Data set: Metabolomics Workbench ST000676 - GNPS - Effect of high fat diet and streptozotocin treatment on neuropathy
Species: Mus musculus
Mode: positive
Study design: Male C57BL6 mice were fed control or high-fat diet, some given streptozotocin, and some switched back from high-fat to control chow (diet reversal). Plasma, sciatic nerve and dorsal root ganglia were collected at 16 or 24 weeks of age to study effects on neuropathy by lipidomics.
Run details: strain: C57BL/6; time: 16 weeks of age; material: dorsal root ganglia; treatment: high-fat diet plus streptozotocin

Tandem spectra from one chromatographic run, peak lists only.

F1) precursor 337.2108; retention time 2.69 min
{59.0631 / 100 | 279.0910 / 5 | 310.3166 / 3 | 337.2131 / 79}

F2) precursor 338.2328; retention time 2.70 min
{59.0632 / 100 | 60.0655 / 17 | 60.0856 / 25 | 209.1335 / 7 | 222.1559 / 9 | 279.0993 / 10 | 279.1535 / 13 | 280.0905 / 18 | 296.1724 / 11 | 320.2855 / 13}

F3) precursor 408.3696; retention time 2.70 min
{89.0605 / 9 | 149.0232 / 33 | 177.1117 / 7 | 195.1213 / 17 | 250.1779 / 7 | 251.0485 / 9 | 279.1501 / 6 | 348.2317 / 25 | 391.2843 / 15 | 391.3391 / 100}

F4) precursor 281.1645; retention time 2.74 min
{121.0263 / 3 | 122.0315 / 3 | 149.0228 / 52 | 150.0259 / 74 | 151.0286 / 100 | 205.0849 / 5 | 206.0887 / 9 | 207.0923 / 20 | 281.1645 / 30}

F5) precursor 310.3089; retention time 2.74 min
{149.0266 / 13 | 188.0357 / 3 | 198.0864 / 3 | 209.1154 / 3 | 210.1208 / 3 | 250.1714 / 3 | 293.1747 / 28 | 293.2030 / 14 | 293.2287 / 12 | 310.3112 / 100}

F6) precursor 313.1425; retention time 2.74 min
{57.0764 / 3 | 65.0438 / 4 | 91.0552 / 75 | 109.1000 / 4 | 121.0279 / 6 | 149.0229 / 100 | 205.0873 / 41 | 239.0747 / 10 | 278.1854 / 4}

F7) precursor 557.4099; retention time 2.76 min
{89.0637 / 3 | 133.0904 / 1 | 177.1120 / 7 | 221.1365 / 4 | 295.6829 / 3 | 301.1303 / 2 | 436.7786 / 9 | 548.8788 / 2 | 548.9027 / 19 | 557.4136 / 100}

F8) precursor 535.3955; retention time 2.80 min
{89.0585 / 3 | 133.0846 / 5 | 177.1109 / 7 | 256.2983 / 66 | 256.9675 / 5 | 257.3022 / 62 | 341.7729 / 4 | 394.3344 / 6 | 526.8883 / 32 | 535.3987 / 100}

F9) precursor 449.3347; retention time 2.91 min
{59.0638 / 41 | 88.1140 / 5 | 256.2816 / 2 | 257.2961 / 7 | 360.9513 / 2 | 391.3264 / 2 | 413.3722 / 2 | 431.3514 / 1 | 449.3379 / 100}

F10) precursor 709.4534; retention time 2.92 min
{247.2013 / 4 | 256.2989 / 4 | 291.2348 / 6 | 379.2803 / 3 | 637.8668 / 11 | 649.0549 / 3 | 700.9440 / 79 | 707.1923 / 3 | 709.4540 / 100}

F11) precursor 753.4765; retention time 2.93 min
{247.2039 / 6 | 256.2941 / 5 | 257.3007 / 3 | 291.2294 / 4 | 608.2650 / 4 | 681.9056 / 4 | 742.5905 / 6 | 744.9703 / 77 | 745.4641 / 5 | 753.4819 / 100}

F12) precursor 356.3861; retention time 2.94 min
{282.3065 / 9 | 282.3202 / 10 | 296.3006 / 4 | 338.3326 / 2 | 338.3707 / 11 | 338.3855 / 4 | 339.2880 / 5 | 339.3065 / 5 | 339.3286 / 21 | 356.3852 / 100}

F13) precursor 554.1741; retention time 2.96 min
{207.0307 / 13 | 223.0630 / 24 | 266.9972 / 16 | 281.0522 / 23 | 355.0691 / 69 | 371.1017 / 100 | 519.1368 / 6 | 537.1276 / 10 | 537.4346 / 14 | 554.1789 / 28}

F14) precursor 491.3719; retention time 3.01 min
{306.1295 / 5 | 362.1723 / 5 | 362.1930 / 10 | 418.2523 / 15 | 430.2756 / 4 | 448.2726 / 3 | 474.2821 / 9 | 474.3107 / 27 | 482.8619 / 26 | 491.3717 / 100}

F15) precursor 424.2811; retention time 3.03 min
{96.9928 / 3 | 222.1311 / 1 | 237.1496 / 28 | 239.1451 / 2 | 266.1508 / 11 | 389.3708 / 2 | 406.3321 / 2 | 407.3108 / 2 | 422.2580 / 8 | 424.2816 / 100}

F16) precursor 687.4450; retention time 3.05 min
{221.1731 / 4 | 250.1785 / 3 | 291.2281 / 6 | 408.3087 / 12 | 409.3039 / 12 | 607.3468 / 4 | 615.8575 / 6 | 678.9267 / 82 | 679.4449 / 4 | 687.4393 / 100}

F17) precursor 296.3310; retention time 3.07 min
{149.0232 / 100 | 205.0844 / 16 | 279.1558 / 18 | 296.3302 / 21}

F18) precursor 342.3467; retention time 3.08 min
{59.0634 / 17 | 301.1385 / 100 | 324.3621 / 7 | 325.3084 / 7}

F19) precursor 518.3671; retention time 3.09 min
{159.0651 / 35 | 256.3027 / 9 | 381.2993 / 71 | 387.2949 / 6 | 388.2955 / 8 | 399.2736 / 7 | 441.3164 / 41 | 483.3730 / 26 | 501.3324 / 8 | 518.3712 / 100}

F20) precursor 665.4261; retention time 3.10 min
{247.2069 / 2 | 291.2296 / 6 | 320.9338 / 3 | 552.3274 / 2 | 593.8621 / 7 | 656.9158 / 58 | 657.4333 / 4 | 665.4285 / 100}

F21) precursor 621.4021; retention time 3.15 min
{247.2059 / 3 | 256.3016 / 3 | 291.2313 / 4 | 342.3767 / 6 | 343.3757 / 11 | 352.2896 / 3 | 367.2772 / 4 | 549.8222 / 4 | 612.8866 / 60 | 621.4001 / 100}

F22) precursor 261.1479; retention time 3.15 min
{59.0666 / 5 | 98.9758 / 83 | 99.9814 / 43 | 139.9983 / 63 | 141.0021 / 42 | 158.9973 / 27 | 159.0320 / 36 | 160.0392 / 90 | 178.0699 / 28 | 244.1876 / 100}

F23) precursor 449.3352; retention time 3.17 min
{59.0636 / 16 | 104.9924 / 8 | 315.2276 / 7 | 367.2809 / 100 | 389.2611 / 22 | 449.3391 / 25}

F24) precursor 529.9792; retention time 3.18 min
{140.1452 / 12 | 413.2902 / 2 | 417.2854 / 3 | 417.8587 / 4 | 473.9045 / 3 | 473.9214 / 16 | 529.9802 / 100}

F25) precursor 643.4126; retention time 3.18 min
{121.0660 / 5 | 150.0241 / 4 | 256.3052 / 5 | 301.1416 / 5 | 356.1085 / 5 | 365.1355 / 7 | 571.8197 / 3 | 583.1285 / 7 | 634.9033 / 100 | 643.4103 / 69}

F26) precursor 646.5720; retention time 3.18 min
{256.2984 / 65 | 301.1429 / 100 | 302.1438 / 95 | 367.2832 / 19 | 368.2878 / 17 | 646.5782 / 18}

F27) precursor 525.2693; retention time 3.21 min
{213.0153 / 3 | 391.2112 / 16 | 405.2273 / 17 | 465.2502 / 100}

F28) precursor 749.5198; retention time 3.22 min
{367.2838 / 5 | 391.2130 / 4 | 437.2555 / 4 | 465.2477 / 21 | 615.4611 / 16 | 689.4990 / 72 | 749.5251 / 100}

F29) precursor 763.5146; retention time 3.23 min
{309.2111 / 14 | 383.2435 / 6 | 401.2572 / 8 | 419.2289 / 6 | 635.5002 / 9 | 653.4969 / 15 | 690.4570 / 5 | 703.4766 / 1 | 727.5374 / 20 | 763.5156 / 100}

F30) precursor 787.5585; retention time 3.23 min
{309.2119 / 18 | 383.2484 / 8 | 401.2554 / 4 | 443.2692 / 74 | 635.4877 / 5 | 653.4977 / 9 | 667.5176 / 3 | 727.5380 / 33 | 787.5565 / 100}

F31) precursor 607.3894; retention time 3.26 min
{262.9799 / 6 | 301.1384 / 98 | 323.2224 / 36 | 329.1565 / 6 | 329.2435 / 60 | 329.2615 / 10 | 547.2137 / 5 | 547.2493 / 42 | 551.3289 / 5 | 607.3878 / 100}

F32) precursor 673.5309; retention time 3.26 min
{282.3132 / 21 | 283.3206 / 25 | 329.2433 / 100 | 367.2778 / 36 | 389.2539 / 11 | 389.2836 / 4 | 399.2354 / 4 | 613.5005 / 5 | 664.9160 / 5 | 673.5402 / 98}

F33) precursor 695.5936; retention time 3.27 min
{270.3127 / 6 | 310.3380 / 7 | 329.2387 / 6 | 350.3105 / 4 | 351.3106 / 100 | 367.2803 / 5 | 580.5389 / 68 | 659.4407 / 5 | 686.9351 / 8 | 695.5853 / 70}

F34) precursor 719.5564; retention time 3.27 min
{329.2538 / 4 | 386.3456 / 2 | 413.2661 / 12 | 413.2860 / 3 | 604.5294 / 18 | 659.2775 / 3 | 661.1924 / 4 | 675.5013 / 4 | 717.3072 / 2 | 719.5527 / 100}

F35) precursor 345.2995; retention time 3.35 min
{216.0387 / 10 | 253.2549 / 36 | 262.9907 / 21 | 284.3030 / 24 | 285.1714 / 28 | 285.2994 / 82 | 309.2368 / 28 | 327.2824 / 100 | 327.2981 / 67 | 328.0825 / 96}

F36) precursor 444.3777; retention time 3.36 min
{59.0621 / 31 | 185.1187 / 2 | 297.2444 / 4 | 309.2101 / 2 | 310.2111 / 5 | 324.2290 / 4 | 384.2563 / 1 | 395.3162 / 1 | 427.2405 / 1 | 444.3775 / 100}

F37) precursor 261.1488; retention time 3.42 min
{98.9755 / 100 | 99.9786 / 23 | 139.9978 / 58 | 142.0864 / 31 | 158.9994 / 33 | 160.0008 / 25 | 201.0638 / 46 | 220.0680 / 10 | 244.1074 / 20 | 261.1481 / 10}

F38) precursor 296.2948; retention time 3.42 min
{149.0223 / 100 | 205.0846 / 18 | 279.1581 / 19 | 296.2940 / 16}

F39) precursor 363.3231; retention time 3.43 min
{139.0708 / 1 | 149.0221 / 7 | 209.1521 / 11 | 251.0433 / 6 | 251.1235 / 5 | 251.1962 / 32 | 328.2461 / 1 | 328.2873 / 7 | 346.3054 / 3 | 363.3214 / 100}

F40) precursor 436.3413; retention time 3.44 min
{88.1160 / 3 | 149.0222 / 43 | 167.0320 / 12 | 261.0364 / 5 | 261.1479 / 4 | 279.1577 / 8 | 377.1181 / 7 | 391.2847 / 53 | 419.3741 / 13 | 436.3391 / 100}

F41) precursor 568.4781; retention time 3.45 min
{270.3210 / 4 | 284.2936 / 96 | 285.1649 / 7 | 285.2977 / 100 | 327.2044 / 5 | 357.3311 / 5 | 508.2421 / 4 | 550.4384 / 5 | 551.4596 / 27 | 568.4749 / 92}

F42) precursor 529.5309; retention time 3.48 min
{139.1213 / 3 | 256.2615 / 100 | 529.5277 / 68}

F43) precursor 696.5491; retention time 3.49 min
{270.3130 / 5 | 298.3101 / 4 | 413.2668 / 100 | 580.5413 / 3 | 581.5347 / 17 | 696.5399 / 40}

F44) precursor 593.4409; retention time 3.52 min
{89.0617 / 3 | 133.0854 / 4 | 177.1113 / 3 | 284.2967 / 8 | 296.3315 / 32 | 298.3080 / 13 | 310.3058 / 6 | 341.3422 / 2 | 584.9255 / 19 | 593.4393 / 100}

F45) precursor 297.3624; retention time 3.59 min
{121.0318 / 4 | 149.0216 / 100 | 150.0260 / 99 | 205.0878 / 16 | 206.0899 / 22 | 256.2605 / 4 | 280.1624 / 33}

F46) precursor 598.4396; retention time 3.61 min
{298.3104 / 5 | 299.3135 / 14 | 300.3150 / 12 | 301.1398 / 100 | 301.3221 / 4 | 320.2925 / 8 | 598.4444 / 30}

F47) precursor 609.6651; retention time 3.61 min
{298.3084 / 30 | 299.3138 / 46 | 300.3189 / 19 | 312.3227 / 6 | 312.3626 / 100}

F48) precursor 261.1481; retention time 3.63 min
{98.9757 / 100 | 99.9795 / 45 | 140.0044 / 30 | 141.0054 / 27 | 159.0253 / 28 | 160.0324 / 50 | 163.1080 / 50 | 178.0661 / 22 | 201.0245 / 24 | 201.0625 / 24}

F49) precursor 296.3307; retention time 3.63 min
{121.0298 / 3 | 149.0232 / 99 | 205.0855 / 17 | 279.1590 / 18 | 296.3311 / 100}

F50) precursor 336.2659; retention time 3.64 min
{88.1146 / 3 | 166.0813 / 2 | 275.9964 / 2 | 295.1965 / 2 | 318.0482 / 3 | 318.2269 / 3 | 318.3138 / 4 | 319.1378 / 2 | 319.2952 / 7 | 336.2642 / 100}

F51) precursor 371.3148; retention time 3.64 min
{74.0981 / 28 | 88.1136 / 43 | 101.0608 / 18 | 111.0448 / 28 | 129.0544 / 75 | 147.0649 / 24 | 241.1791 / 22 | 259.1927 / 25 | 298.3121 / 27 | 371.3127 / 100}

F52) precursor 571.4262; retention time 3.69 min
{89.0596 / 3 | 133.0853 / 6 | 177.1067 / 2 | 301.1405 / 2 | 385.3509 / 2 | 413.2645 / 18 | 436.7695 / 2 | 511.2461 / 2 | 562.9175 / 24 | 571.4261 / 100}

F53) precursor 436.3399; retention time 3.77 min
{149.0230 / 32 | 167.0307 / 6 | 167.0396 / 4 | 261.0395 / 7 | 353.1395 / 5 | 377.1271 / 13 | 391.2872 / 42 | 419.3090 / 3 | 419.3704 / 7 | 436.3463 / 100}

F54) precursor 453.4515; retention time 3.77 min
{59.0622 / 42 | 151.1508 / 6 | 348.3260 / 7 | 348.3384 / 3 | 418.3240 / 5 | 453.4460 / 100}

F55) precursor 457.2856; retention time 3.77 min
{289.0959 / 14 | 345.1585 / 35 | 401.2228 / 100 | 457.2830 / 90}

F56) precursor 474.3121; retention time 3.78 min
{289.0993 / 4 | 345.1606 / 13 | 401.2229 / 59 | 457.2859 / 100 | 474.3098 / 11}

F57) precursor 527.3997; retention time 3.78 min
{71.0868 / 2 | 133.0879 / 9 | 177.1117 / 12 | 191.1402 / 8 | 341.3411 / 3 | 384.2338 / 10 | 392.7542 / 2 | 510.4126 / 6 | 518.8848 / 30 | 527.4011 / 100}

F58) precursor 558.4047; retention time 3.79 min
{102.1285 / 100 | 411.2912 / 7 | 457.2710 / 30}

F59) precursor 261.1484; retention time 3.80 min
{98.9794 / 100 | 99.9778 / 54 | 107.0541 / 6 | 140.0005 / 6 | 141.0063 / 10 | 158.9963 / 33 | 159.0343 / 68 | 160.0059 / 7 | 160.0309 / 21 | 208.1811 / 8}

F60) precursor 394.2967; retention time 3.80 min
{59.0634 / 39 | 149.0228 / 21 | 150.0247 / 29 | 151.0253 / 34 | 152.0317 / 20 | 169.0361 / 13 | 195.1175 / 8 | 282.1714 / 8 | 377.3370 / 10 | 394.2993 / 100}

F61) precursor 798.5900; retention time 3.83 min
{149.0223 / 18 | 167.0332 / 6 | 279.1594 / 8 | 391.2836 / 100 | 408.3121 / 3 | 798.5848 / 13}

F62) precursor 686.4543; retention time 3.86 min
{149.0220 / 25 | 167.0345 / 6 | 205.0861 / 8 | 279.1595 / 31 | 296.2973 / 5 | 296.3314 / 9 | 391.2827 / 100 | 408.3062 / 4 | 686.4496 / 9}

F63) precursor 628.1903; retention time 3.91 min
{223.0643 / 27 | 267.0034 / 19 | 281.0491 / 17 | 341.0171 / 19 | 355.0695 / 81 | 371.1023 / 100 | 429.0865 / 15 | 445.1207 / 30 | 593.1494 / 8 | 628.1943 / 98}

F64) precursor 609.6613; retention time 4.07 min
{284.3307 / 100 | 326.3410 / 31 | 609.6630 / 30}

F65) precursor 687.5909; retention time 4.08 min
{149.0253 / 5 | 279.1584 / 4 | 284.3308 / 100 | 391.2862 / 8 | 392.2888 / 12 | 687.5869 / 53}

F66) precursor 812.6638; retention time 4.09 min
{284.3308 / 65 | 627.5211 / 4 | 627.5461 / 4 | 812.6658 / 100}

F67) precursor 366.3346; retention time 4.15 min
{88.1134 / 100 | 348.3264 / 12 | 366.3363 / 28}

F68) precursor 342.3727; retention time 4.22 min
{254.2837 / 5 | 301.1392 / 100 | 324.3630 / 11 | 342.3704 / 68}

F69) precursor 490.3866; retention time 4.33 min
{83.0876 / 3 | 100.1144 / 41 | 361.1890 / 6 | 417.3864 / 4 | 432.3427 / 8 | 455.3768 / 4 | 455.4048 / 5 | 473.2827 / 4 | 473.3200 / 18 | 490.3804 / 100}

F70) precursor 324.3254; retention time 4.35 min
{69.0703 / 1 | 86.0977 / 1 | 149.0248 / 5 | 205.0851 / 2 | 279.0947 / 1 | 279.1620 / 3 | 282.3049 / 1 | 296.3367 / 1 | 324.3265 / 100}

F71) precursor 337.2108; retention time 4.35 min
{59.0629 / 100 | 279.0895 / 5 | 337.2104 / 65}

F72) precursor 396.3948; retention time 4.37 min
{59.0632 / 28 | 118.0835 / 3 | 254.2887 / 6 | 295.1889 / 4 | 326.3394 / 5 | 338.3414 / 47 | 338.3564 / 13 | 378.4108 / 3 | 379.3504 / 3 | 396.3970 / 100}

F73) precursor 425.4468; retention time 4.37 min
{59.0603 / 8 | 88.1138 / 20 | 114.0924 / 6 | 149.0232 / 5 | 338.3413 / 100 | 348.3420 / 8 | 366.3325 / 8 | 366.3533 / 8 | 407.3757 / 39 | 425.4445 / 58}

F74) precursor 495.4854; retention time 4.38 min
{301.1295 / 2 | 349.3279 / 4 | 413.2656 / 69 | 460.4550 / 3 | 477.2143 / 4 | 477.4796 / 27 | 478.4629 / 13 | 495.4848 / 100}

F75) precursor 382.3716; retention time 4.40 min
{59.0632 / 14 | 102.1315 / 14 | 103.1324 / 9 | 183.1763 / 11 | 312.3241 / 39 | 324.3214 / 8 | 349.3286 / 7 | 364.3491 / 7 | 364.3916 / 100 | 365.3375 / 14}

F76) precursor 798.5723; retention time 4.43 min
{149.0237 / 14 | 167.0337 / 5 | 261.1520 / 3 | 279.1605 / 6 | 391.2845 / 100 | 408.3125 / 3 | 798.5768 / 22}

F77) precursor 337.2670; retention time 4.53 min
{59.0629 / 100 | 279.0888 / 11 | 303.3034 / 11 | 321.3104 / 10 | 337.2673 / 3}

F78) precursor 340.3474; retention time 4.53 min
{254.2844 / 100 | 270.3174 / 4 | 280.3013 / 11 | 284.2919 / 5 | 298.3117 / 58 | 305.3134 / 10 | 323.3225 / 20}

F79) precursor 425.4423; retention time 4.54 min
{59.0612 / 4 | 88.1128 / 100 | 298.3103 / 4 | 326.3413 / 21 | 338.3310 / 16 | 379.3838 / 4 | 407.4051 / 4 | 408.3359 / 5 | 408.3705 / 10 | 425.4472 / 74}

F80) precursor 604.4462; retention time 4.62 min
{132.1382 / 27 | 326.3393 / 100 | 604.4448 / 44}

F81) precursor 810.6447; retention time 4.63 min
{338.3407 / 4 | 338.3770 / 21 | 361.1924 / 16 | 417.2551 / 25 | 473.3160 / 100 | 810.6525 / 95}

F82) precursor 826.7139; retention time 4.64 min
{354.4081 / 100 | 391.2801 / 5 | 419.3156 / 4 | 826.7158 / 85}

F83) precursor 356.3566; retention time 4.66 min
{59.0629 / 16 | 142.1217 / 2 | 254.2788 / 3 | 280.2957 / 3 | 298.3112 / 7 | 304.3019 / 5 | 322.3191 / 8 | 338.3394 / 12 | 339.3423 / 68 | 356.3542 / 100}

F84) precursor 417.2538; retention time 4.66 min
{149.0205 / 4 | 249.0641 / 35 | 268.9963 / 3 | 305.1270 / 44 | 361.1921 / 89 | 399.3182 / 8 | 400.3457 / 13 | 417.2513 / 100}

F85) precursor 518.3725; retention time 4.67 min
{249.0681 / 4 | 305.1151 / 3 | 305.1363 / 6 | 360.3319 / 4 | 361.1950 / 36 | 381.3062 / 3 | 417.2518 / 23 | 417.2711 / 7 | 473.3148 / 68 | 518.3725 / 100}

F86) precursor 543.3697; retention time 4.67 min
{71.0611 / 43 | 225.0009 / 5 | 225.0136 / 13 | 226.0077 / 5 | 237.0340 / 8 | 271.3186 / 6 | 301.1403 / 12 | 508.3374 / 20 | 508.3621 / 12 | 543.3638 / 100}

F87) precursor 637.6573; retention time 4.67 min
{299.3177 / 4 | 312.3276 / 9 | 326.2831 / 4 | 326.3397 / 100 | 326.3817 / 5 | 509.1937 / 3 | 565.2390 / 4 | 620.4815 / 6 | 621.3087 / 30 | 637.6608 / 27}

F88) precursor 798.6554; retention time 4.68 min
{149.0233 / 16 | 324.3631 / 8 | 326.3395 / 40 | 326.3773 / 14 | 361.1904 / 8 | 391.2833 / 100 | 473.3187 / 8 | 780.5405 / 14 | 780.5698 / 8 | 798.6574 / 69}

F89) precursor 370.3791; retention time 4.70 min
{59.0625 / 61 | 88.1108 / 2 | 135.1091 / 2 | 282.3193 / 7 | 312.3279 / 22 | 352.3418 / 4 | 352.3968 / 3 | 353.2465 / 2 | 353.3400 / 8 | 370.3791 / 100}

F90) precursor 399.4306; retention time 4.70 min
{59.0633 / 5 | 88.1131 / 100 | 102.1298 / 13 | 175.0116 / 11 | 255.1917 / 5 | 339.0469 / 7 | 339.3349 / 8 | 381.3208 / 11 | 382.3820 / 15 | 399.4281 / 91}

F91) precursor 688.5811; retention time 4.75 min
{149.0226 / 11 | 270.3154 / 59 | 279.1614 / 7 | 297.3379 / 5 | 298.3105 / 100 | 298.3428 / 52 | 391.2838 / 20 | 392.2857 / 12 | 393.2940 / 8 | 410.4329 / 4}

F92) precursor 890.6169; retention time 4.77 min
{270.3144 / 88 | 890.6127 / 100}

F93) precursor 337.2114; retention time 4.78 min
{57.0732 / 6 | 59.0634 / 100 | 81.0731 / 6 | 109.1014 / 3 | 111.1160 / 3 | 123.1180 / 4 | 267.2733 / 4 | 279.0989 / 3 | 319.3327 / 10 | 337.2108 / 46}

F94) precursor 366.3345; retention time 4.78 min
{88.1132 / 100 | 279.0898 / 3 | 284.2954 / 4 | 348.3244 / 4 | 366.3345 / 14}

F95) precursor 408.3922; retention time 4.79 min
{113.1332 / 3 | 149.0234 / 100 | 167.0328 / 16 | 261.1514 / 3 | 279.1584 / 12 | 391.2839 / 69 | 408.3862 / 7}

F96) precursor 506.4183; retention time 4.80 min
{88.1123 / 63 | 116.1436 / 2 | 265.0501 / 2 | 348.3379 / 6 | 377.1856 / 5 | 433.2436 / 11 | 448.3987 / 5 | 488.5019 / 3 | 489.3131 / 28 | 506.4208 / 100}

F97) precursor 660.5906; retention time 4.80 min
{184.0726 / 10 | 270.3146 / 100 | 660.5859 / 15}

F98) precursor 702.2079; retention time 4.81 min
{223.0659 / 14 | 267.0041 / 10 | 281.0529 / 13 | 341.0143 / 15 | 355.0675 / 30 | 371.1065 / 42 | 429.0904 / 37 | 445.1224 / 36 | 667.1719 / 20 | 702.2066 / 100}

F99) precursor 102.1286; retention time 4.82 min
{60.0476 / 83 | 60.0837 / 22 | 102.1284 / 100}

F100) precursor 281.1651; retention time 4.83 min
{121.0254 / 3 | 122.0294 / 3 | 123.0335 / 5 | 149.0226 / 58 | 150.0265 / 77 | 151.0275 / 100 | 205.0890 / 4 | 206.0866 / 7 | 207.0916 / 19 | 281.1646 / 25}

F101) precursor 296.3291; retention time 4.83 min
{121.0285 / 4 | 149.0228 / 100 | 205.0854 / 21 | 279.1583 / 22 | 296.3305 / 20}

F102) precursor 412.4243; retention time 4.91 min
{59.0634 / 39 | 125.0989 / 7 | 284.2924 / 19 | 324.3180 / 17 | 338.3719 / 28 | 338.3897 / 25 | 354.3748 / 100 | 394.3995 / 21 | 395.3462 / 10 | 395.3822 / 51}

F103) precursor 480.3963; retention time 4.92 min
{59.0617 / 4 | 88.1124 / 36 | 89.1195 / 11 | 167.9924 / 19 | 372.9667 / 4 | 427.3811 / 4 | 439.3528 / 100 | 445.3484 / 6 | 462.3811 / 6 | 463.3884 / 7}

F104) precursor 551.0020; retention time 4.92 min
{58.0684 / 2 | 140.1428 / 6 | 420.9786 / 2 | 459.3501 / 2 | 494.9362 / 11 | 494.9638 / 4 | 510.2885 / 2 | 550.9996 / 100}

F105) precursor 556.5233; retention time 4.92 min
{133.0803 / 2 | 283.2637 / 26 | 300.3115 / 2 | 371.2250 / 5 | 405.3775 / 1 | 521.4429 / 2 | 521.4654 / 2 | 539.4302 / 4 | 556.5304 / 100}

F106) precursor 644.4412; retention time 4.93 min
{105.0697 / 9 | 106.0734 / 7 | 300.3213 / 4 | 366.4099 / 5 | 387.3077 / 5 | 459.2832 / 6 | 507.3602 / 8 | 626.4014 / 16 | 627.4125 / 100 | 644.4500 / 83}

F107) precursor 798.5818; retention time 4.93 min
{149.0205 / 16 | 167.0329 / 9 | 279.1534 / 8 | 391.2848 / 100 | 408.3155 / 4 | 521.5172 / 7 | 683.5750 / 4 | 701.5760 / 4 | 780.5500 / 13 | 781.5141 / 16}

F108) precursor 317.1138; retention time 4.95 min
{128.9519 / 5 | 214.9490 / 2 | 256.9521 / 7 | 256.9671 / 2 | 282.2442 / 3 | 317.1179 / 100}

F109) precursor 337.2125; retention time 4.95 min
{57.0727 / 4 | 59.0627 / 100 | 71.0911 / 4 | 81.0716 / 5 | 85.1008 / 4 | 95.0845 / 5 | 109.0997 / 4 | 267.2674 / 5 | 337.2108 / 66}

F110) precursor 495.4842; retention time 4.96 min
{59.0611 / 4 | 413.2642 / 100 | 477.2333 / 12 | 495.4864 / 19}

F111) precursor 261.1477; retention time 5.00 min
{98.9771 / 100 | 99.9792 / 21 | 124.1088 / 13 | 139.9972 / 28 | 142.0434 / 14 | 149.0267 / 22 | 158.9997 / 23 | 159.9957 / 23 | 219.0920 / 27 | 244.1479 / 38}

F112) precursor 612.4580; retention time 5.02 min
{300.3228 / 100 | 301.3267 / 8 | 559.5001 / 4 | 577.5077 / 4 | 612.4642 / 61}

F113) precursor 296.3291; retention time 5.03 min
{121.0278 / 3 | 149.0227 / 100 | 205.0854 / 18 | 279.1583 / 20 | 296.3305 / 33}

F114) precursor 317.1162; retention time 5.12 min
{98.9691 / 3 | 102.1252 / 3 | 107.0525 / 3 | 121.1086 / 1 | 163.1089 / 15 | 256.9607 / 16 | 282.2438 / 12 | 317.1140 / 100}

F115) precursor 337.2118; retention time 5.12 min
{59.0632 / 100 | 81.0716 / 5 | 279.0904 / 3 | 337.2116 / 66}

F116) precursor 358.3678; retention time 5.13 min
{254.2840 / 11 | 256.2982 / 18 | 272.2949 / 14 | 338.3729 / 5 | 339.3716 / 4 | 340.3279 / 4 | 340.3789 / 100 | 341.0905 / 26 | 341.3585 / 11}

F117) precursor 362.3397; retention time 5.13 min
{59.0672 / 3 | 302.1408 / 4 | 320.3257 / 3 | 327.2539 / 18 | 327.2889 / 6 | 344.3276 / 3 | 345.2287 / 4 | 345.2714 / 6 | 345.2933 / 10 | 362.3412 / 100}

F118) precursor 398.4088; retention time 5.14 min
{59.0629 / 33 | 342.3295 / 9 | 342.3765 / 9 | 353.3750 / 24 | 366.3643 / 9 | 366.3836 / 16 | 380.3915 / 21 | 380.4046 / 9 | 380.4274 / 100 | 381.3731 / 45}
